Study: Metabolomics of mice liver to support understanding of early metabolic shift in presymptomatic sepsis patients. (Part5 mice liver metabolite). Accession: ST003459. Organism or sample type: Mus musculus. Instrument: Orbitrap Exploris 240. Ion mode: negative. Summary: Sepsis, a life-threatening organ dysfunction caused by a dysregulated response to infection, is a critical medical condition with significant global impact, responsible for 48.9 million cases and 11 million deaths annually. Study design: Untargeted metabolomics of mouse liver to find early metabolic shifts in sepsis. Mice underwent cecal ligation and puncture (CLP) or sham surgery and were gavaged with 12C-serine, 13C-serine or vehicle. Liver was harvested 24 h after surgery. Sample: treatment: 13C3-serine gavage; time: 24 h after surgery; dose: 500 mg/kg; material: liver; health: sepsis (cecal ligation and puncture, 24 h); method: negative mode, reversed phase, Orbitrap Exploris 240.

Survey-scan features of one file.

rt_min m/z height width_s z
8.47 678.796 3.5e4 16 -
8.47 372.901 3.4e4 5 -
8.47 186.934 3.4e4 19 -
8.48 507.876 4.1e4 23 -
8.48 136.984 3.5e4 24 -
8.49 387.287 6.9e4 3 -
8.49 526.851 6.2e4 42 -
8.49 586.817 5.1e4 50 -
8.49 417.849 3.6e4 11 -
8.51 159.897 1.4e5 57 -
8.51 174.908 6.1e4 43 -
8.51 161.894 5.4e4 57 -
8.51 278.890 5.0e4 51 -
8.52 333.136 2.1e5 3 -
8.52 350.125 1.6e5 3 -
8.52 401.123 1.1e5 3 -
8.52 517.968 6.7e4 3 -
8.52 411.078 5.7e4 3 -
8.52 289.895 5.0e4 15 -
8.53 186.904 1.5e5 42 -
8.53 247.902 8.9e4 40 -
8.53 121.904 7.5e4 11 -
8.53 191.860 7.3e4 40 -
8.53 183.856 6.9e4 8 -
8.53 184.856 6.1e4 22 -
8.53 127.942 5.2e4 68 -
8.53 162.893 5.1e4 59 -
8.53 793.691 4.3e4 22 -
8.53 284.878 3.7e4 4 -
8.54 593.796 5.8e4 66 -
8.54 216.870 3.9e4 36 -
8.54 451.808 3.6e4 21 -
8.54 285.853 3.5e4 17 -
8.55 618.764 2.1e5 77 -
8.55 243.890 2.0e5 58 -
8.55 433.128 6.8e4 7 -
8.55 601.762 6.8e4 42 1
8.55 173.909 6.0e4 51 -
8.55 238.858 3.7e4 45 -
8.55 190.923 3.5e4 8 -
8.56 183.848 1.9e5 61 -
8.56 365.140 1.5e5 9 -
8.56 622.707 6.9e4 38 -
8.56 190.934 6.2e4 57 -
8.56 327.831 5.7e4 7 -
8.56 511.071 5.3e4 8 -
8.56 219.845 4.9e4 53 -
8.56 657.749 4.7e4 65 -
8.56 270.971 4.2e4 45 -
8.56 171.886 3.8e4 55 -
8.57 349.836 1.6e5 56 -
8.57 253.919 1.6e5 66 -
8.57 453.787 7.1e4 54 -
8.57 443.083 7.0e4 3 -
8.57 136.902 6.4e4 50 -
8.57 375.843 6.3e4 66 -
8.57 141.913 4.6e4 56 -
8.57 611.718 3.9e4 13 -
8.58 123.902 2.3e5 57 -
8.58 238.937 2.1e5 7 -
8.58 303.913 1.9e5 34 -
8.58 143.935 1.8e5 58 -
8.58 133.907 1.6e5 34 -
8.58 236.929 1.5e5 51 -
8.58 91.912 1.5e5 17 -
8.58 150.876 1.4e5 52 -
8.58 122.894 1.3e5 24 -
8.58 223.901 1.2e5 10 -
8.58 338.874 1.2e5 3 -
8.58 219.951 1.1e5 20 -
8.58 656.715 1.0e5 45 -
8.58 131.951 9.3e4 58 -
8.58 123.878 9.3e4 39 -
8.58 406.862 9.0e4 3 -
8.58 281.903 8.9e4 34 -
8.58 213.873 8.7e4 45 -
8.58 498.784 7.9e4 7 -
8.58 212.911 7.7e4 6 -
8.58 228.908 7.7e4 28 -
8.58 200.859 7.5e4 3 -
8.58 241.914 7.4e4 17 -
8.58 237.930 6.2e4 7 -
8.58 269.877 6.1e4 41 -
8.58 207.931 5.8e4 13 -
8.58 482.811 5.5e4 9 -
8.58 515.823 5.2e4 18 -
8.58 350.858 5.1e4 6 -
8.58 480.811 4.9e4 68 -
8.58 309.153 4.8e4 10 -
8.58 190.888 4.4e4 57 -
8.58 262.858 4.2e4 26 -
8.58 320.834 3.9e4 10 -
8.58 121.923 3.7e4 7 -
8.58 550.800 3.5e4 13 -
8.59 228.846 1.8e5 47 -
8.59 240.872 1.3e5 51 -
8.59 230.843 1.1e5 49 -
8.59 209.834 1.1e5 42 -
8.59 523.775 5.4e4 13 -
8.59 312.172 4.1e4 20 -
8.60 470.838 8.3e4 71 -
8.60 328.904 8.1e4 74 -
8.60 688.752 5.8e4 11 -
8.60 382.131 4.7e4 7 -
8.60 617.767 4.4e4 10 -
8.62 129.867 1.5e5 53 -
8.62 125.899 8.1e4 50 -
8.62 233.155 4.6e4 6 -
8.62 163.978 4.6e4 63 -
8.63 242.888 1.2e5 15 -
8.63 556.817 9.4e4 3 -
8.63 180.906 8.6e4 43 -
8.63 207.976 6.1e4 42 -
8.63 589.762 6.1e4 67 -
8.63 302.912 5.6e4 41 -
8.63 673.742 4.1e4 14 -
8.63 224.909 4.0e4 13 -
8.63 418.846 3.5e4 11 -
8.64 508.875 4.5e4 23 -
8.64 257.920 4.2e4 70 -
8.64 463.889 3.5e4 9 -
8.65 185.845 1.4e5 55 -
8.65 275.906 7.4e4 44 -
8.65 126.874 4.0e4 32 -
8.65 204.897 3.9e4 15 -
8.65 327.906 3.7e4 10 -
8.65 251.938 3.6e4 20 -
8.66 231.871 4.1e4 28 -
8.66 263.866 3.9e4 19 -
8.66 342.854 3.9e4 55 -
8.66 672.780 3.8e4 9 -
8.66 324.908 3.6e4 31 -
8.67 226.892 1.7e5 51 -
8.67 209.923 7.1e4 18 -
8.67 426.829 4.9e4 11 -
8.67 576.862 3.9e4 13 -
8.68 142.914 2.3e5 20 -
8.68 163.847 1.4e5 42 -
8.68 161.850 1.2e5 41 -
8.68 163.897 1.0e5 6 -
8.68 223.901 1.0e5 9 -
8.68 283.856 6.2e4 16 -
8.68 197.902 5.6e4 57 -
8.68 175.962 5.0e4 11 -
8.68 358.841 4.9e4 73 -
8.68 204.018 4.7e4 55 -
8.68 171.879 4.5e4 58 -
8.68 284.878 4.3e4 5 -
8.68 235.827 3.8e4 5 -
8.68 131.944 3.7e4 15 -
8.69 313.239 2.4e5 3 -
8.69 458.161 8.5e4 3 -
8.69 448.132 8.1e4 3 -
8.69 171.947 4.6e4 9 -
8.70 556.764 4.9e4 22 -
8.70 160.893 3.9e4 31 -
8.70 738.767 3.6e4 13 -
8.70 289.895 3.5e4 8 -
8.70 541.824 3.5e4 5 -
8.72 524.849 1.0e5 16 -
8.72 102.934 8.2e4 6 -
8.72 235.858 6.3e4 24 -
8.72 172.909 3.8e4 33 -
8.72 325.906 3.5e4 24 -
8.72 398.887 3.5e4 11 -
8.73 216.883 5.8e4 7 -
8.73 598.854 4.9e4 22 -
8.73 174.926 4.4e4 34 -
8.73 489.826 4.1e4 13 -
8.73 209.919 3.9e4 3 -
8.74 170.910 6.0e4 34 -
8.74 536.805 6.0e4 22 -
8.74 594.838 3.4e4 5 -
8.75 219.863 1.7e5 49 -
8.75 534.805 1.3e5 62 -
8.75 514.893 5.6e4 8 -
8.75 754.739 5.0e4 11 -
8.75 178.911 4.7e4 37 -
8.75 270.971 3.7e4 5 -
8.76 229.874 9.2e4 63 -
8.76 440.886 6.7e4 46 -
8.76 305.860 4.0e4 47 -
8.77 417.849 3.5e4 5 -
8.78 349.903 4.1e4 18 -
8.79 376.891 1.2e5 10 -
8.79 570.210 8.6e4 5 -
8.79 185.947 7.1e4 12 -
8.79 573.218 5.5e4 5 -
8.79 147.942 5.4e4 28 -
8.79 190.923 3.7e4 17 -
8.80 615.268 2.2e5 5 1
8.80 715.201 1.4e5 5 -
8.80 113.989 1.4e5 7 -
8.80 203.082 1.2e5 9 -
8.80 692.204 1.1e5 5 -
8.80 102.933 8.1e4 5 -
8.80 574.145 7.2e4 3 -
8.80 551.197 4.9e4 4 -
8.80 174.951 4.9e4 22 -
8.80 388.890 4.7e4 12 -
8.80 152.978 4.5e4 16 -
8.80 202.929 3.7e4 39 -
8.80 159.887 3.7e4 7 -
8.81 421.226 2.3e5 4 1
8.81 410.299 2.3e5 4 -
8.81 403.953 2.1e5 5 1
8.81 456.304 2.0e5 4 -
8.81 496.284 1.8e5 3 -
8.81 527.275 1.8e5 5 1
8.81 543.257 1.7e5 3 -
8.81 265.148 1.7e5 5 -
8.81 703.166 1.7e5 4 1
8.81 913.587 1.7e5 3 1
8.81 539.172 1.7e5 4 -
8.81 560.182 1.7e5 4 -
8.81 624.215 1.7e5 5 -
8.81 110.976 1.5e5 5 -
8.81 565.239 1.5e5 4 1
8.81 620.223 1.4e5 4 1
8.81 501.202 1.4e5 3 -
8.81 598.239 1.1e5 3 1
8.81 494.229 1.1e5 3 -
8.81 523.289 1.0e5 3 -
8.81 229.937 9.7e4 7 -
8.81 530.205 9.1e4 3 -
8.81 561.174 8.5e4 5 -
8.81 293.178 8.0e4 3 -
8.81 647.132 7.9e4 4 -
8.81 203.087 7.8e4 10 -
8.81 569.306 7.8e4 3 -
8.81 572.147 7.8e4 4 -
8.81 687.193 7.5e4 4 -
8.81 935.511 6.9e4 3 -
8.81 555.195 6.8e4 3 -
8.81 495.267 6.7e4 4 -
8.81 655.166 6.5e4 3 -
8.81 562.179 6.2e4 5 -
8.81 574.225 6.0e4 4 -
8.81 455.313 5.6e4 4 -
8.81 509.236 5.6e4 3 -
8.81 353.200 5.5e4 3 -
8.81 131.944 5.0e4 9 -
8.81 248.922 4.9e4 7 -
8.81 695.138 4.8e4 3 -
8.81 141.936 4.6e4 7 -
8.81 114.329 4.6e4 3 -
8.81 614.187 4.4e4 5 -
8.81 357.910 3.7e4 5 -
8.81 187.098 3.6e4 16 -
8.81 203.074 3.6e4 13 -
8.82 725.149 2.0e5 5 1
8.82 609.251 1.7e5 5 -
8.82 761.198 1.6e5 5 1
8.82 677.238 1.3e5 4 -
8.82 362.875 1.2e5 9 -
8.82 647.206 1.2e5 5 -
8.82 469.264 1.0e5 4 1
8.82 561.232 1.0e5 3 -
8.82 793.135 1.0e5 5 -
8.82 611.155 8.3e4 4 -
8.82 683.255 8.3e4 5 -
8.82 544.204 8.0e4 5 -
8.82 633.227 7.5e4 4 -
8.82 615.194 6.9e4 4 -
8.82 803.091 5.2e4 4 -
8.82 537.251 4.5e4 4 -
8.82 829.185 4.2e4 5 -
8.82 189.940 4.2e4 5 -
8.82 84.991 4.0e4 5 -
8.82 186.114 3.7e4 9 -
8.82 335.881 3.5e4 5 -
8.83 569.206 1.8e5 6 -
8.83 255.929 1.5e5 7 -
8.83 455.188 1.1e5 5 -
8.83 118.993 1.1e5 9 -
8.83 393.250 9.9e4 3 -
8.83 92.920 8.4e4 10 -
8.83 300.920 8.3e4 6 -
8.83 542.247 7.3e4 5 -
8.83 186.934 4.3e4 12 -
8.85 446.161 2.2e5 3 -
8.85 394.152 1.2e5 3 -
8.85 130.984 3.6e4 5 -
8.86 436.132 1.5e5 3 -
8.86 377.162 1.1e5 3 -
8.86 412.192 8.6e4 9 -
8.86 472.109 8.2e4 3 -
8.86 445.149 7.8e4 3 -
8.86 198.932 3.9e4 7 -
8.86 142.929 3.8e4 12 -
8.87 223.951 3.7e4 14 -
8.87 305.870 3.7e4 33 -
8.88 624.707 4.2e4 26 -
8.88 121.923 3.9e4 3 -
8.88 250.884 3.9e4 14 -
8.88 238.858 3.5e4 5 -
8.89 219.951 9.7e4 12 -
8.90 223.901 1.0e5 5 -
8.90 327.831 4.1e4 12 -
8.91 462.878 7.9e4 14 -
8.91 556.764 5.1e4 7 -
8.93 518.040 4.1e4 3 -
8.93 458.862 4.0e4 9 -
8.93 159.008 3.5e4 9 -
8.95 544.998 1.3e5 3 -
8.95 530.024 8.9e4 3 -
8.95 600.007 7.0e4 3 -
8.95 269.877 5.4e4 24 -
8.95 519.996 4.7e4 3 -
8.95 271.874 4.0e4 12 -
8.95 171.879 3.8e4 12 -
8.95 231.871 3.8e4 34 -
8.95 87.925 3.8e4 11 -
8.95 146.884 3.6e4 14 -
8.96 102.934 7.7e4 9 -
8.96 661.062 6.5e4 9 -
8.97 457.099 1.3e5 5 -
8.97 447.144 1.1e5 7 -
8.97 754.739 5.0e4 16 -
8.97 278.890 4.6e4 26 -
8.97 149.004 3.7e4 6 -
8.98 396.146 9.8e4 6 -
8.98 525.087 8.6e4 6 -
8.98 622.761 5.4e4 34 -
8.98 593.074 5.2e4 6 -
8.98 165.844 4.9e4 24 -
8.98 515.823 4.5e4 9 -
8.98 318.798 4.1e4 10 -
8.98 557.870 3.7e4 9 -
8.99 339.807 5.7e4 25 -
8.99 293.179 4.8e4 18 -
8.99 690.750 4.0e4 5 -
9.00 747.692 4.8e4 22 -
9.00 515.131 4.4e4 5 -
9.00 604.792 4.0e4 33 -
9.00 203.074 3.7e4 10 -
9.01 124.891 3.5e4 12 -
9.03 210.867 5.5e4 33 -
9.03 308.864 4.1e4 29 -
9.03 417.850 3.7e4 15 -
9.04 496.790 3.7e4 19 -
9.04 288.937 3.6e4 5 -
9.05 390.872 4.2e4 9 -
9.05 294.880 3.8e4 25 -
9.05 672.781 3.5e4 7 -
9.06 408.101 2.1e5 4 1
9.06 398.072 1.5e5 3 -
9.06 418.130 1.2e5 4 -
9.06 400.069 8.5e4 3 -
9.06 431.107 6.2e4 3 -
9.06 489.175 6.1e4 3 -
9.06 438.178 5.5e4 3 -
9.06 421.188 5.5e4 3 -
9.06 384.874 4.4e4 23 -
9.06 489.825 4.3e4 60 -
9.06 480.140 4.0e4 5 -
9.06 256.868 4.0e4 16 -
9.06 407.879 3.8e4 9 -
9.08 128.878 1.3e5 89 -
9.08 505.244 5.2e4 4 -
9.08 186.934 5.0e4 11 -
9.08 484.135 4.5e4 4 -
9.09 459.139 2.2e5 5 1
9.09 514.148 1.3e5 4 -
9.09 482.138 1.0e5 5 -
9.09 738.022 6.5e4 4 -
9.09 550.125 6.2e4 4 -
9.09 508.086 5.6e4 5 -
9.09 510.083 5.3e4 4 -
9.09 383.220 5.1e4 3 -
9.09 402.867 5.0e4 61 -
9.09 455.187 4.9e4 9 -
9.09 498.105 4.7e4 4 -
9.09 444.166 4.5e4 5 -
9.09 490.169 4.1e4 5 -
9.09 463.151 4.1e4 4 -
9.09 309.857 4.0e4 43 -
9.09 463.890 3.7e4 21 -
9.10 434.137 6.2e4 4 -
9.10 171.947 5.5e4 37 -
9.10 476.104 3.9e4 4 -
9.11 324.908 3.7e4 8 -
9.11 518.163 3.5e4 3 -
9.12 224.909 4.8e4 23 -
9.12 152.978 3.6e4 20 -
9.13 146.966 8.7e4 33 -
9.13 576.862 3.8e4 11 -
9.14 443.332 1.7e5 4 1
9.14 542.249 1.1e5 3 -
9.14 338.874 1.0e5 3 -
9.14 532.220 9.9e4 3 -
9.14 102.934 7.7e4 8 -
9.14 556.816 6.0e4 25 -
9.14 327.831 5.6e4 41 -
9.14 260.917 5.0e4 172 -
9.14 557.871 4.5e4 9 -
9.15 200.859 6.8e4 5 -
9.15 522.193 5.2e4 5 -
9.15 201.867 4.4e4 5 -
9.15 290.890 3.5e4 11 -
